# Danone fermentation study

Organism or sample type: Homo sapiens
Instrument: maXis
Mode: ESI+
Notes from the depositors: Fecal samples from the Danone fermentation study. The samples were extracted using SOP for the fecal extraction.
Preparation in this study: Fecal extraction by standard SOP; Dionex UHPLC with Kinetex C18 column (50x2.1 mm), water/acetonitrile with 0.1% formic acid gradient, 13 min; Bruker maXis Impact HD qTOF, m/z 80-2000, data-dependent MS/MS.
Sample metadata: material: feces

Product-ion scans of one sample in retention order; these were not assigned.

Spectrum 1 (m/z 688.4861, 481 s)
strong (>30%): 81.0298 117.0904 175.1340 186.1241 233.1733 244.1709 497.2762 688.4868
medium (5-30%): 81.0643 115.0727 118.0917 158.1091 204.1528 215.1489 253.0470 273.1924 302.2106 313.1963 331.2278 389.2632 395.2000 447.2844 479.2509 505.3475 531.3801 685.4512 685.5011 686.5001

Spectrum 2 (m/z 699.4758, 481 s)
strong (>30%): 699.4788
medium (5-30%): 117.0878 175.1310 215.1456 696.9949 697.4891
weak (<5%): 81.0308 99.0823 133.0903 157.0997 159.1396 233.1754 234.1346 244.1395 244.1676 273.1856 291.2174 294.1158 302.2005 447.2768 448.2812 563.3735 564.3972 565.3821 621.4222 688.9747 697.8698 697.9374

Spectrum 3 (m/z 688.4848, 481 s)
strong (>30%): 81.0285 117.0893 175.1342 186.1233 215.1467 244.1674 621.4225 685.4820 686.4689
medium (5-30%): 99.0777 101.0938 157.1220 234.1797 273.1828 291.2210 302.2110 331.2133 331.7320 349.2529 389.2519 427.2201 441.2023 447.2997 479.2600 563.3693 655.4478 679.4642 686.5345

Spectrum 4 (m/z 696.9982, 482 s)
strong (>30%): 117.0911 175.1310 176.1371 215.1421 233.1709 292.2173 302.2079 313.1991 505.3307 688.4914 695.4590
medium (5-30%): 186.1229 244.1655 273.1747 302.7249 311.2208 311.3055 389.2144 389.2502 448.2940 503.3184 551.5079 622.4247 677.5137 686.5198 688.9844 694.4707 694.5289

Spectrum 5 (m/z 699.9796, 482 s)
strong (>30%): 699.9808
medium (5-30%): 563.3714 697.0024 697.5101
weak (<5%): 81.0279 99.0798 117.0900 118.0859 157.1237 175.1326 177.1115 231.2071 244.1634 273.1897 302.2048 331.2032 360.2549 389.2506 411.1297 447.2892 564.3854 634.3440 661.4385 679.4528 688.4789 689.4768 695.7729 698.0052

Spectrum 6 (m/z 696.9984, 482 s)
strong (>30%): 117.0901 175.1323 186.1241 215.1445 244.1667 273.1833 311.2910 389.2552 447.2910 505.3500 688.4774 688.9899 695.4466 696.9951
medium (5-30%): 99.0773 118.0923 155.1023 233.1794 251.1694 360.2477 445.2763 505.3240 506.3425 563.3849 621.4218 681.4944 694.4670 695.3801

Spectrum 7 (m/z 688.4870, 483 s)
strong (>30%): 81.0283 99.0791 117.0885 175.1329 186.1234 215.1454 233.1797 244.1647 273.1908 291.2169 331.2181 447.2961 505.3308 686.4885
medium (5-30%): 101.0933 115.0734 157.1034 157.1235 176.1376 206.1379 302.7139 331.1886 389.2484 389.2772 563.3841 621.4097 679.4755 680.4601

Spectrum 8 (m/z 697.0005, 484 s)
strong (>30%): 99.0815 115.0716 117.0892 157.1204 175.1318 186.1237 273.1899 302.2104 311.2956 313.1954 331.2202 447.2867 505.3416 563.3734 621.4086 695.4672 697.0042
medium (5-30%): 143.1052 161.1341 270.7070 383.2355 389.2622 390.2528 619.3950 679.4727 688.4875 688.9749 693.4682

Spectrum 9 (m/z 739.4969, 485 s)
strong (>30%): 739.5006
medium (5-30%): 81.0300 135.1098 171.1410 173.1007 184.8550 227.1280 260.2375 271.1470 277.1858 297.2152 308.3016 337.0845 359.2717 393.2007 425.2069 457.2684 538.5056 639.4916 722.6031 735.3906 735.4408 735.4926 735.9778 736.4620 736.5035 736.6812 737.4787

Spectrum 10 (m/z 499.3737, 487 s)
strong (>30%): 499.3752
medium (5-30%): 497.3745
weak (<5%): 85.0986 87.0410 95.0845 101.0694 116.0838 124.0751 166.0953 167.0924 184.0804 191.1058 192.1078 193.1219 203.1293 209.1902 211.1259 214.1441 221.1332 235.1277 255.2335 288.1978 329.0739 358.2828 496.2774 496.5801 497.3403 497.4965

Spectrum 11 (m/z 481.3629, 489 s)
strong (>30%): 481.3646
medium (5-30%): 109.1014 479.3683
weak (<5%): 89.0573 95.0780 107.0847 128.0396 147.0820 149.1281 150.1034 161.1204 162.1063 164.1478 187.0334 190.9227 197.0573 201.1601 219.1765 227.1379 239.1232 246.1965 265.2059 283.1697 360.1892 423.0996 441.3807 478.3752 479.3246

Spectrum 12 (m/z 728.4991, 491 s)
strong (>30%): 728.5018
medium (5-30%): 117.0889 175.1310 215.1629 724.9604 725.3936 725.4828 726.0179 726.5175
weak (<5%): 99.0832 115.0754 177.1079 221.1446 233.1161 233.1758 244.1643 331.2261 389.2526 419.2396 565.3806 679.4610 717.5153 718.5098 724.6263 725.8185 725.9503 726.4011 726.4754
